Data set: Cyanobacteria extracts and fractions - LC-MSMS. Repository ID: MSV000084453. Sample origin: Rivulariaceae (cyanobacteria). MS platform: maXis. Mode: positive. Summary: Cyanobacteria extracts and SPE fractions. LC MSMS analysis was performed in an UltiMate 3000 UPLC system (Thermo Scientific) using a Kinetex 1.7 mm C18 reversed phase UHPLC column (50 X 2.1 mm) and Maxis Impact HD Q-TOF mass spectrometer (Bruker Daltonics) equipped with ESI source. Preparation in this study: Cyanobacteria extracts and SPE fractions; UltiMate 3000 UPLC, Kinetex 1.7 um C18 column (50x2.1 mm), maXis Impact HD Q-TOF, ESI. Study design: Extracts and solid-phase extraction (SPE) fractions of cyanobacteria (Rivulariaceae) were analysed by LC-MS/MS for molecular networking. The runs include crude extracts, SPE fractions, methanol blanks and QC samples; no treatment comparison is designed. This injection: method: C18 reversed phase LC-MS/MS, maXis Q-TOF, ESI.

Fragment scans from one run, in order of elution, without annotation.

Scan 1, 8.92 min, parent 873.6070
	m/z: 117.061 y: 1.6
	m/z: 175.110 y: 1.5
	m/z: 186.102 y: 1.5
	m/z: 233.157 y: 1.1
	m/z: 447.285 y: 1.1
	m/z: 505.333 y: 1.4
	m/z: 563.377 y: 1.1
	m/z: 871.599 y: 2.1
	m/z: 872.096 y: 1.1
	m/z: 873.607 y: 100.0

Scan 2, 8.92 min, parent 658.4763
	m/z: 115.082 y: 52.0
	m/z: 173.131 y: 100.0
	m/z: 231.178 y: 36.5
	m/z: 369.251 y: 17.5
	m/z: 371.233 y: 17.9
	m/z: 429.275 y: 28.7
	m/z: 655.451 y: 39.0
	m/z: 655.515 y: 51.7
	m/z: 656.463 y: 19.6
	m/z: 656.514 y: 24.3

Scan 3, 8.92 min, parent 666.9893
	m/z: 134.070 y: 48.2
	m/z: 173.131 y: 86.7
	m/z: 300.278 y: 81.2
	m/z: 342.326 y: 43.3
	m/z: 372.282 y: 100.0
	m/z: 598.479 y: 58.2
	m/z: 621.467 y: 42.4
	m/z: 663.523 y: 73.4
	m/z: 664.534 y: 48.7
	m/z: 665.447 y: 48.3

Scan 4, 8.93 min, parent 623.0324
	m/z: 331.943 y: 10.4
	m/z: 393.965 y: 16.8
	m/z: 413.971 y: 10.4
	m/z: 415.965 y: 10.2
	m/z: 455.983 y: 14.4
	m/z: 475.990 y: 18.5
	m/z: 477.985 y: 28.7
	m/z: 540.004 y: 75.8
	m/z: 558.015 y: 24.6
	m/z: 623.031 y: 100.0

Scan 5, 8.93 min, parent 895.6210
	m/z: 175.110 y: 1.6
	m/z: 186.102 y: 1.5
	m/z: 233.158 y: 1.7
	m/z: 237.145 y: 1.4
	m/z: 891.673 y: 2.4
	m/z: 892.575 y: 2.8
	m/z: 892.674 y: 5.6
	m/z: 893.578 y: 2.5
	m/z: 893.640 y: 5.3
	m/z: 895.621 y: 100.0

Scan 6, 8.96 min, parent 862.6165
	m/z: 117.061 y: 92.8
	m/z: 157.079 y: 63.9
	m/z: 175.110 y: 78.2
	m/z: 186.102 y: 100.0
	m/z: 389.243 y: 61.3
	m/z: 447.287 y: 69.4
	m/z: 563.374 y: 61.9
	m/z: 621.419 y: 61.5
	m/z: 679.463 y: 57.9
	m/z: 737.502 y: 56.4

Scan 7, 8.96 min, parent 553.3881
	m/z: 250.236 y: 9.0
	m/z: 262.238 y: 34.1
	m/z: 264.253 y: 8.1
	m/z: 313.169 y: 100.0
	m/z: 314.171 y: 15.9
	m/z: 315.169 y: 6.3
	m/z: 536.502 y: 11.2
	m/z: 538.515 y: 5.9
	m/z: 550.630 y: 12.4
	m/z: 553.389 y: 50.7

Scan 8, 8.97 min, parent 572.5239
	m/z: 252.254 y: 13.8
	m/z: 264.253 y: 45.3
	m/z: 265.241 y: 18.7
	m/z: 270.264 y: 14.9
	m/z: 282.265 y: 100.0
	m/z: 283.269 y: 20.1
	m/z: 300.278 y: 44.2
	m/z: 536.500 y: 20.6
	m/z: 554.512 y: 57.6
	m/z: 555.516 y: 23.4

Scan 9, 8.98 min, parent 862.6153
	m/z: 117.062 y: 86.1
	m/z: 175.110 y: 85.4
	m/z: 186.102 y: 100.0
	m/z: 233.157 y: 73.0
	m/z: 389.243 y: 86.0
	m/z: 447.288 y: 74.3
	m/z: 505.332 y: 80.5
	m/z: 563.375 y: 83.2
	m/z: 621.417 y: 64.2
	m/z: 679.465 y: 72.6

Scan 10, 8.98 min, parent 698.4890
	m/z: 134.069 y: 8.6
	m/z: 173.131 y: 1.9
	m/z: 370.302 y: 2.6
	m/z: 398.297 y: 18.0
	m/z: 399.302 y: 5.0
	m/z: 461.370 y: 1.4
	m/z: 522.519 y: 1.3
	m/z: 695.499 y: 1.5
	m/z: 695.557 y: 1.3
	m/z: 698.488 y: 100.0

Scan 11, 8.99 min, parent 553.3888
	m/z: 250.238 y: 21.7
	m/z: 256.248 y: 11.3
	m/z: 262.238 y: 100.0
	m/z: 263.241 y: 15.3
	m/z: 264.254 y: 10.3
	m/z: 280.251 y: 26.2
	m/z: 298.261 y: 12.1
	m/z: 536.501 y: 20.6
	m/z: 538.514 y: 10.3
	m/z: 550.628 y: 10.9

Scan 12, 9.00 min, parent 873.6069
	m/z: 117.061 y: 1.3
	m/z: 175.111 y: 1.1
	m/z: 186.103 y: 1.2
	m/z: 447.288 y: 1.0
	m/z: 505.334 y: 1.0
	m/z: 563.374 y: 1.0
	m/z: 621.417 y: 1.1
	m/z: 795.547 y: 1.2
	m/z: 871.600 y: 1.6
	m/z: 873.608 y: 100.0

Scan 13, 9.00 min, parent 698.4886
	m/z: 105.038 y: 0.9
	m/z: 134.069 y: 10.8
	m/z: 135.073 y: 1.1
	m/z: 173.131 y: 1.6
	m/z: 370.302 y: 3.6
	m/z: 398.297 y: 22.5
	m/z: 399.303 y: 6.2
	m/z: 400.304 y: 0.8
	m/z: 461.370 y: 1.4
	m/z: 698.488 y: 100.0

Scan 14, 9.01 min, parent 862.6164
	m/z: 117.062 y: 73.9
	m/z: 175.110 y: 76.8
	m/z: 186.102 y: 100.0
	m/z: 389.242 y: 89.1
	m/z: 447.287 y: 90.8
	m/z: 505.332 y: 79.7
	m/z: 563.375 y: 77.8
	m/z: 621.421 y: 78.4
	m/z: 859.085 y: 79.9
	m/z: 859.590 y: 83.4

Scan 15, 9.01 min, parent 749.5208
	m/z: 134.068 y: 7.3
	m/z: 288.257 y: 9.2
	m/z: 306.265 y: 5.1
	m/z: 495.287 y: 20.0
	m/z: 496.292 y: 7.9
	m/z: 570.521 y: 6.2
	m/z: 745.580 y: 6.0
	m/z: 746.586 y: 31.1
	m/z: 747.586 y: 25.0
	m/z: 749.525 y: 100.0

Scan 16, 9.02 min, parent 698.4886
	m/z: 115.083 y: 0.7
	m/z: 134.070 y: 1.4
	m/z: 173.131 y: 1.5
	m/z: 231.179 y: 0.6
	m/z: 398.298 y: 3.2
	m/z: 399.301 y: 0.7
	m/z: 698.489 y: 100.0

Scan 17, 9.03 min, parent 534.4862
	m/z: 95.053 y: 5.6
	m/z: 109.070 y: 5.5
	m/z: 159.093 y: 5.8
	m/z: 191.083 y: 6.1
	m/z: 243.195 y: 10.6
	m/z: 256.248 y: 19.7
	m/z: 260.222 y: 100.0
	m/z: 261.225 y: 19.1
	m/z: 262.238 y: 8.0
	m/z: 278.234 y: 17.9

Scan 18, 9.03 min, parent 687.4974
	m/z: 115.082 y: 52.3
	m/z: 117.062 y: 14.6
	m/z: 173.131 y: 100.0
	m/z: 174.134 y: 15.1
	m/z: 185.112 y: 12.9
	m/z: 231.178 y: 34.6
	m/z: 371.232 y: 18.8
	m/z: 429.276 y: 13.0
	m/z: 684.573 y: 13.2
	m/z: 685.522 y: 21.9

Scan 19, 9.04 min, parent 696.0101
	m/z: 115.082 y: 65.0
	m/z: 134.069 y: 24.0
	m/z: 173.131 y: 100.0
	m/z: 185.113 y: 14.2
	m/z: 214.138 y: 23.8
	m/z: 231.177 y: 27.4
	m/z: 398.297 y: 40.2
	m/z: 649.504 y: 27.4
	m/z: 693.460 y: 14.5
	m/z: 693.559 y: 34.5

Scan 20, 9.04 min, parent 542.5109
	m/z: 250.235 y: 23.5
	m/z: 252.251 y: 17.2
	m/z: 258.228 y: 19.5
	m/z: 264.254 y: 40.7
	m/z: 266.269 y: 66.6
	m/z: 267.273 y: 19.8
	m/z: 284.281 y: 78.6
	m/z: 506.490 y: 15.6
	m/z: 524.501 y: 100.0
	m/z: 525.504 y: 39.7

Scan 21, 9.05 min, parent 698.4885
	m/z: 115.082 y: 0.8
	m/z: 173.131 y: 1.5
	m/z: 231.179 y: 0.5
	m/z: 698.489 y: 100.0

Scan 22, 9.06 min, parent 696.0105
	m/z: 115.082 y: 43.0
	m/z: 173.131 y: 100.0
	m/z: 185.113 y: 17.5
	m/z: 214.136 y: 23.3
	m/z: 231.178 y: 19.7
	m/z: 243.159 y: 12.8
	m/z: 398.299 y: 14.7
	m/z: 649.506 y: 24.8
	m/z: 692.469 y: 11.9
	m/z: 693.555 y: 37.8

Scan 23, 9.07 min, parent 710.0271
	m/z: 115.083 y: 60.9
	m/z: 173.131 y: 97.5
	m/z: 262.238 y: 100.0
	m/z: 264.254 y: 74.1
	m/z: 534.521 y: 48.8
	m/z: 706.476 y: 51.1
	m/z: 706.978 y: 59.1
	m/z: 707.481 y: 73.0
	m/z: 707.581 y: 72.7
	m/z: 710.029 y: 49.1

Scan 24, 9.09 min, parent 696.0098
	m/z: 115.082 y: 23.6
	m/z: 173.131 y: 70.1
	m/z: 185.112 y: 17.5
	m/z: 214.137 y: 12.7
	m/z: 231.179 y: 18.7
	m/z: 649.502 y: 16.1
	m/z: 650.505 y: 9.4
	m/z: 678.605 y: 10.4
	m/z: 692.469 y: 14.1
	m/z: 693.556 y: 100.0

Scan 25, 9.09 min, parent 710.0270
	m/z: 115.082 y: 38.1
	m/z: 117.062 y: 19.9
	m/z: 173.131 y: 66.8
	m/z: 185.112 y: 25.1
	m/z: 214.134 y: 19.4
	m/z: 231.180 y: 23.6
	m/z: 264.253 y: 25.8
	m/z: 706.487 y: 31.6
	m/z: 706.590 y: 28.8
	m/z: 707.572 y: 100.0

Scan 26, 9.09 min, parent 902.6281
	m/z: 117.062 y: 3.1
	m/z: 157.097 y: 1.2
	m/z: 175.110 y: 1.8
	m/z: 389.249 y: 1.4
	m/z: 447.291 y: 1.1
	m/z: 563.373 y: 1.3
	m/z: 899.660 y: 1.6
	m/z: 900.622 y: 2.3
	m/z: 901.110 y: 2.3
	m/z: 902.628 y: 100.0

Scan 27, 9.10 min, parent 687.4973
	m/z: 115.082 y: 55.5
	m/z: 117.061 y: 17.2
	m/z: 173.131 y: 100.0
	m/z: 174.135 y: 18.5
	m/z: 231.178 y: 28.4
	m/z: 386.297 y: 30.9
	m/z: 388.313 y: 25.4
	m/z: 683.965 y: 19.2
	m/z: 684.467 y: 18.2
	m/z: 685.536 y: 17.6

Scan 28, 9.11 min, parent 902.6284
	m/z: 117.062 y: 1.5
	m/z: 175.110 y: 1.5
	m/z: 186.102 y: 1.2
	m/z: 505.333 y: 1.3
	m/z: 621.424 y: 1.1
	m/z: 679.463 y: 1.1
	m/z: 737.506 y: 1.5
	m/z: 900.617 y: 2.4
	m/z: 901.110 y: 2.1
	m/z: 902.628 y: 100.0

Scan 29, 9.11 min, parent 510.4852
	m/z: 208.187 y: 28.3
	m/z: 209.189 y: 5.6
	m/z: 224.219 y: 8.3
	m/z: 236.220 y: 67.6
	m/z: 237.224 y: 10.9
	m/z: 252.253 y: 11.3
	m/z: 254.232 y: 8.7
	m/z: 264.253 y: 100.0
	m/z: 265.257 y: 18.1
	m/z: 282.265 y: 14.7

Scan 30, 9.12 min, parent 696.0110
	m/z: 115.008 y: 2.0
	m/z: 115.082 y: 3.5
	m/z: 173.131 y: 8.4
	m/z: 190.050 y: 10.3
	m/z: 231.178 y: 3.0
	m/z: 649.503 y: 5.3
	m/z: 650.506 y: 2.1
	m/z: 651.500 y: 2.0
	m/z: 692.467 y: 3.5
	m/z: 693.556 y: 100.0

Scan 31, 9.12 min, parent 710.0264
	m/z: 115.083 y: 11.0
	m/z: 173.131 y: 13.9
	m/z: 592.452 y: 19.1
	m/z: 665.501 y: 13.1
	m/z: 706.474 y: 12.7
	m/z: 706.515 y: 14.0
	m/z: 706.582 y: 17.3
	m/z: 707.162 y: 12.1
	m/z: 707.503 y: 22.2
	m/z: 707.570 y: 100.0

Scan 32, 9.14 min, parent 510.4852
	m/z: 208.187 y: 83.2
	m/z: 209.190 y: 13.0
	m/z: 226.199 y: 12.5
	m/z: 236.220 y: 61.3
	m/z: 252.253 y: 26.2
	m/z: 264.254 y: 100.0
	m/z: 265.257 y: 20.9
	m/z: 270.264 y: 16.7
	m/z: 282.265 y: 15.1
	m/z: 494.489 y: 28.4

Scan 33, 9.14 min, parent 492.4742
	m/z: 208.187 y: 95.2
	m/z: 209.189 y: 23.4
	m/z: 224.217 y: 10.8
	m/z: 226.196 y: 11.6
	m/z: 236.219 y: 66.5
	m/z: 264.253 y: 100.0
	m/z: 265.256 y: 21.6
	m/z: 282.268 y: 16.9
	m/z: 447.360 y: 12.0
	m/z: 449.381 y: 10.9

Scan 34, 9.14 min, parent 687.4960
	m/z: 115.082 y: 24.1
	m/z: 117.062 y: 18.1
	m/z: 173.131 y: 67.1
	m/z: 386.297 y: 25.5
	m/z: 388.315 y: 100.0
	m/z: 389.316 y: 30.0
	m/z: 683.965 y: 16.9
	m/z: 684.482 y: 22.5
	m/z: 684.553 y: 19.3
	m/z: 685.566 y: 55.3

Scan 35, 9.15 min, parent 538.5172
	m/z: 236.220 y: 11.9
	m/z: 256.248 y: 91.4
	m/z: 257.251 y: 14.5
	m/z: 264.254 y: 28.8
	m/z: 265.238 y: 13.9
	m/z: 278.271 y: 8.9
	m/z: 282.266 y: 100.0
	m/z: 283.268 y: 24.1
	m/z: 520.504 y: 25.4
	m/z: 521.510 y: 12.0

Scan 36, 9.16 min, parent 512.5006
	m/z: 240.251 y: 8.2
	m/z: 242.231 y: 51.4
	m/z: 252.253 y: 45.1
	m/z: 253.255 y: 10.3
	m/z: 270.265 y: 76.3
	m/z: 271.268 y: 17.6
	m/z: 288.277 y: 11.0
	m/z: 476.478 y: 11.2
	m/z: 494.490 y: 100.0
	m/z: 495.492 y: 39.1

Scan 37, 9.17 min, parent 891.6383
	m/z: 117.062 y: 100.0
	m/z: 175.110 y: 85.3
	m/z: 186.102 y: 79.7
	m/z: 233.158 y: 58.2
	m/z: 389.242 y: 66.0
	m/z: 447.287 y: 69.5
	m/z: 505.330 y: 68.7
	m/z: 563.377 y: 78.4
	m/z: 621.419 y: 74.5
	m/z: 679.462 y: 52.6

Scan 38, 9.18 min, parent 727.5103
	m/z: 115.082 y: 1.3
	m/z: 173.131 y: 2.3
	m/z: 262.242 y: 1.0
	m/z: 366.291 y: 1.2
	m/z: 388.311 y: 1.1
	m/z: 724.514 y: 0.7
	m/z: 724.582 y: 1.6
	m/z: 725.529 y: 1.8
	m/z: 725.584 y: 2.2
	m/z: 727.509 y: 100.0

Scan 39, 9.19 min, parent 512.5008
	m/z: 240.253 y: 9.5
	m/z: 242.231 y: 57.9
	m/z: 252.253 y: 52.5
	m/z: 253.255 y: 11.3
	m/z: 270.264 y: 89.1
	m/z: 271.268 y: 18.7
	m/z: 288.275 y: 12.6
	m/z: 476.478 y: 11.6
	m/z: 494.490 y: 100.0
	m/z: 495.492 y: 35.9

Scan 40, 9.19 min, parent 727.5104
	m/z: 115.082 y: 1.5
	m/z: 173.130 y: 2.0
	m/z: 185.113 y: 0.6
	m/z: 231.176 y: 0.7
	m/z: 394.326 y: 0.7
	m/z: 558.483 y: 0.6
	m/z: 724.560 y: 0.9
	m/z: 725.555 y: 1.2
	m/z: 725.603 y: 0.8
	m/z: 727.509 y: 100.0

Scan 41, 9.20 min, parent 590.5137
	m/z: 81.035 y: 25.0
	m/z: 95.053 y: 34.4
	m/z: 145.076 y: 31.2
	m/z: 159.091 y: 23.2
	m/z: 257.211 y: 50.9
	m/z: 274.238 y: 50.0
	m/z: 280.250 y: 100.0
	m/z: 310.297 y: 34.4
	m/z: 554.491 y: 46.9
	m/z: 588.497 y: 42.7

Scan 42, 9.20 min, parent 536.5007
	m/z: 236.221 y: 5.3
	m/z: 250.237 y: 9.2
	m/z: 252.252 y: 5.4
	m/z: 262.238 y: 100.0
	m/z: 263.241 y: 18.1
	m/z: 264.254 y: 54.3
	m/z: 265.257 y: 12.2
	m/z: 280.249 y: 15.1
	m/z: 281.254 y: 2.7
	m/z: 282.265 y: 9.5

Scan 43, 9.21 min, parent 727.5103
	m/z: 115.082 y: 0.9
	m/z: 173.132 y: 2.2
	m/z: 231.178 y: 0.9
	m/z: 725.550 y: 1.1
	m/z: 727.510 y: 100.0

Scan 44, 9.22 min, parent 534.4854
	m/z: 250.237 y: 8.8
	m/z: 252.252 y: 4.2
	m/z: 262.238 y: 100.0
	m/z: 263.241 y: 20.4
	m/z: 264.253 y: 32.2
	m/z: 265.258 y: 4.1
	m/z: 276.255 y: 7.6
	m/z: 280.249 y: 11.1
	m/z: 282.264 y: 5.6
	m/z: 518.486 y: 2.6

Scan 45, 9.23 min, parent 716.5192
	m/z: 115.082 y: 47.6
	m/z: 117.061 y: 20.5
	m/z: 173.131 y: 100.0
	m/z: 174.134 y: 13.0
	m/z: 185.113 y: 13.0
	m/z: 231.178 y: 34.0
	m/z: 712.985 y: 14.3
	m/z: 713.500 y: 33.5
	m/z: 713.565 y: 18.6
	m/z: 714.495 y: 16.1

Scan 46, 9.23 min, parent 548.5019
	m/z: 81.035 y: 16.6
	m/z: 95.053 y: 20.2
	m/z: 145.075 y: 15.2
	m/z: 159.092 y: 18.3
	m/z: 256.247 y: 53.1
	m/z: 257.210 y: 47.1
	m/z: 260.223 y: 41.9
	m/z: 274.239 y: 100.0
	m/z: 275.241 y: 20.4
	m/z: 292.251 y: 23.9

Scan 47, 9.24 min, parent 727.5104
	m/z: 115.082 y: 0.9
	m/z: 173.131 y: 2.1
	m/z: 214.134 y: 0.6
	m/z: 231.179 y: 0.6
	m/z: 425.318 y: 0.6
	m/z: 727.510 y: 100.0

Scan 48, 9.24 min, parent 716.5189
	m/z: 115.082 y: 46.3
	m/z: 117.061 y: 14.5
	m/z: 173.131 y: 100.0
	m/z: 185.113 y: 26.3
	m/z: 214.137 y: 14.3
	m/z: 231.178 y: 25.7
	m/z: 429.275 y: 18.2
	m/z: 712.989 y: 14.8
	m/z: 713.495 y: 15.9
	m/z: 713.565 y: 18.4

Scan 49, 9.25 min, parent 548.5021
	m/z: 81.035 y: 19.6
	m/z: 145.075 y: 27.9
	m/z: 159.092 y: 21.7
	m/z: 256.248 y: 54.2
	m/z: 257.212 y: 43.1
	m/z: 260.222 y: 26.4
	m/z: 264.254 y: 30.8
	m/z: 274.238 y: 100.0
	m/z: 275.241 y: 21.3
	m/z: 546.484 y: 38.6

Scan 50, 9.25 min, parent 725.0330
	m/z: 115.081 y: 33.1
	m/z: 134.069 y: 35.7
	m/z: 173.131 y: 65.6
	m/z: 185.112 y: 18.5
	m/z: 231.179 y: 22.1
	m/z: 424.314 y: 100.0
	m/z: 425.317 y: 23.4
	m/z: 721.487 y: 29.6
	m/z: 721.820 y: 34.0
	m/z: 722.152 y: 23.8

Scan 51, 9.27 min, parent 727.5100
	m/z: 115.082 y: 1.0
	m/z: 173.131 y: 2.0
	m/z: 231.178 y: 0.6
	m/z: 727.510 y: 100.0

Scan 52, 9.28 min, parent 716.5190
	m/z: 115.082 y: 51.1
	m/z: 173.131 y: 100.0
	m/z: 174.134 y: 17.1
	m/z: 231.178 y: 24.0
	m/z: 429.276 y: 16.7
	m/z: 712.990 y: 14.9
	m/z: 713.494 y: 14.5
	m/z: 713.561 y: 14.8
	m/z: 713.600 y: 16.7
	m/z: 714.569 y: 14.4

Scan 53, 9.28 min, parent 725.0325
	m/z: 115.083 y: 53.7
	m/z: 173.131 y: 100.0
	m/z: 185.112 y: 23.5
	m/z: 214.135 y: 24.3
	m/z: 231.179 y: 25.7
	m/z: 721.487 y: 46.6
	m/z: 721.574 y: 24.4
	m/z: 721.818 y: 69.9
	m/z: 722.156 y: 50.6
	m/z: 722.494 y: 26.8

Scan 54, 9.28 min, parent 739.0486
	m/z: 115.083 y: 37.2
	m/z: 173.132 y: 91.2
	m/z: 255.216 y: 43.1
	m/z: 391.331 y: 58.5
	m/z: 735.514 y: 46.9
	m/z: 735.572 y: 89.2
	m/z: 735.997 y: 62.5
	m/z: 736.497 y: 87.8
	m/z: 736.584 y: 100.0
	m/z: 736.828 y: 38.0

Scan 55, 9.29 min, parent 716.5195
	m/z: 115.082 y: 47.7
	m/z: 117.062 y: 16.6
	m/z: 173.131 y: 100.0
	m/z: 185.113 y: 19.3
	m/z: 231.178 y: 24.3
	m/z: 429.278 y: 14.8
	m/z: 713.495 y: 13.9
	m/z: 713.564 y: 16.1
	m/z: 713.598 y: 16.1
	m/z: 714.562 y: 13.2

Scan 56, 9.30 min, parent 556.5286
	m/z: 252.253 y: 19.3
	m/z: 256.248 y: 26.7
	m/z: 264.253 y: 100.0
	m/z: 265.253 y: 25.2
	m/z: 282.266 y: 79.2
	m/z: 300.277 y: 61.9
	m/z: 318.289 y: 25.7
	m/z: 520.503 y: 20.0
	m/z: 538.517 y: 89.2
	m/z: 539.520 y: 32.4

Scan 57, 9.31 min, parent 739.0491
	m/z: 173.132 y: 49.4
	m/z: 227.182 y: 85.3
	m/z: 255.216 y: 82.3
	m/z: 262.239 y: 64.1
	m/z: 560.532 y: 40.5
	m/z: 735.496 y: 50.9
	m/z: 735.582 y: 75.4
	m/z: 736.002 y: 38.8
	m/z: 736.499 y: 100.0
	m/z: 736.588 y: 97.8

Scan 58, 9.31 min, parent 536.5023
	m/z: 250.237 y: 7.3
	m/z: 254.233 y: 4.4
	m/z: 256.248 y: 9.7
	m/z: 262.238 y: 100.0
	m/z: 263.240 y: 20.3
	m/z: 264.253 y: 15.6
	m/z: 280.250 y: 19.1
	m/z: 282.266 y: 56.7
	m/z: 283.269 y: 8.4
	m/z: 520.507 y: 5.9

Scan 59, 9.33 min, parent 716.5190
	m/z: 80.997 y: 17.9
	m/z: 115.081 y: 46.8
	m/z: 173.131 y: 100.0
	m/z: 185.112 y: 29.8
	m/z: 231.178 y: 31.2
	m/z: 414.328 y: 47.0
	m/z: 429.278 y: 22.4
	m/z: 713.493 y: 26.6
	m/z: 713.561 y: 28.8
	m/z: 714.567 y: 37.6

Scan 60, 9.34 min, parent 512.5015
	m/z: 95.054 y: 9.7
	m/z: 228.215 y: 49.8
	m/z: 229.219 y: 10.1
	m/z: 238.236 y: 10.4
	m/z: 256.248 y: 23.3
	m/z: 266.269 y: 42.7
	m/z: 284.281 y: 71.5
	m/z: 285.285 y: 16.5
	m/z: 494.490 y: 100.0
	m/z: 495.492 y: 33.6
